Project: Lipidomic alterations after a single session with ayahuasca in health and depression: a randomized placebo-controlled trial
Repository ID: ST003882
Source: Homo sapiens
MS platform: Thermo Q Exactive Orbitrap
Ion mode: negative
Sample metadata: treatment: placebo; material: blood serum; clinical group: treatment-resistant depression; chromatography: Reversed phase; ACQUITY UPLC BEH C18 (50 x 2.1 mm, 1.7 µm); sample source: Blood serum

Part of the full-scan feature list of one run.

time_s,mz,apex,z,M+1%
251,146.9599,1.2e5,-,-
251,540.3217,6.4e4,-,-
251,235.9208,6.3e4,-,-
252,216.9200,1.2e5,-,-
252,140.9735,1.1e5,-,-
253,259.1551,7.2e4,-,-
253,306.0265,6.1e4,-,-
253,125.9003,1.2e5,-,-
253,452.8732,7.2e4,-,-
253,283.1916,6.9e4,-,-
254,141.0612,1.3e5,-,-
254,255.1238,7.7e4,-,-
255,129.0194,8.4e4,-,-
255,329.1605,7.7e4,-,-
255,259.1188,7.6e4,-,-
255,358.9517,7.1e4,-,-
255,221.8004,6.9e4,-,-
255,225.1133,6.7e4,-,-
255,157.0355,6.4e4,-,-
257,547.8627,6.2e4,-,-
258,219.9991,7.2e4,-,-
258,534.8207,6.9e4,-,-
258,212.9283,6.0e4,-,-
258,490.8730,8.5e4,-,-
258,435.8611,7.9e4,-,-
258,171.0663,7.0e4,-,-
258,206.9806,6.7e4,-,-
259,169.0170,6.7e4,-,-
260,131.0614,8.2e4,-,-
260,431.2285,7.2e4,-,-
260,249.1496,6.4e4,-,-
261,223.7983,1.2e5,-,-
261,355.0106,1.1e5,-,-
261,331.2644,8.7e4,-,-
261,116.0799,7.9e4,-,-
261,328.9589,2.7e5,-,-
261,307.9931,2.6e5,-,-
261,286.9509,6.7e4,-,-
261,567.2246,6.5e4,-,-
261,389.1819,6.3e4,-,-
262,130.9922,1.3e5,-,-
262,358.9505,8.7e4,-,-
263,470.2611,7.4e4,-,-
263,520.2414,6.0e4,-,-
264,140.9737,1.0e5,-,-
264,452.0723,7.2e4,-,-
264,375.1661,7.1e4,-,-
264,445.2557,6.6e4,-,-
264,167.0714,6.4e4,-,-
264,439.2374,2.1e5,-,-
264,146.9599,1.0e5,-,-
264,165.0408,8.4e4,-,-
264,275.1501,6.1e4,-,-
265,141.0112,2.4e5,-,-
266,318.0367,8.6e4,-,-
266,127.8973,6.9e4,-,-
267,217.0184,1.1e5,-,-
267,241.1808,9.2e4,-,-
267,378.9848,7.6e4,-,-
267,319.0336,6.7e4,-,-
268,316.9249,8.6e4,-,-
268,327.2539,7.8e4,-,-
268,240.9454,7.0e4,-,-
269,343.1760,7.2e4,-,-
269,226.1451,7.0e4,-,-
269,375.2023,6.6e4,-,-
269,341.1963,6.2e4,-,-
270,123.0564,8.8e4,-,-
270,147.9701,6.1e4,-,-
270,286.9507,6.1e4,-,-
271,431.2282,8.9e4,-,-
271,301.0775,7.5e4,-,-
271,614.9841,7.4e4,-,-
271,136.8630,7.3e4,-,-
271,245.1030,6.0e4,-,-
272,125.9000,1.0e5,-,-
272,259.1552,6.6e4,-,-
273,356.9766,7.4e4,-,-
273,448.8460,6.4e4,-,-
273,371.1701,6.3e4,-,-
273,298.2466,6.0e4,-,-
273,141.0614,1.3e5,-,-
273,285.2074,7.0e4,-,-
274,145.0982,7.2e4,-,-
275,131.0614,8.7e4,-,-
275,293.9455,7.6e4,-,-
275,490.2499,6.8e4,-,-
275,172.1060,6.2e4,-,-
276,216.9888,1.1e5,-,-
276,378.9850,8.0e4,-,-
276,428.9149,7.7e4,-,-
276,156.9515,7.0e4,-,-
276,195.0855,6.3e4,-,-
277,140.9718,1.3e5,-,-
277,257.1031,8.7e4,-,-
277,406.9361,7.8e4,-,-
277,145.0870,7.4e4,-,-
277,471.2820,7.2e4,-,-
277,217.0223,6.5e4,-,-
278,377.2367,7.4e4,-,-
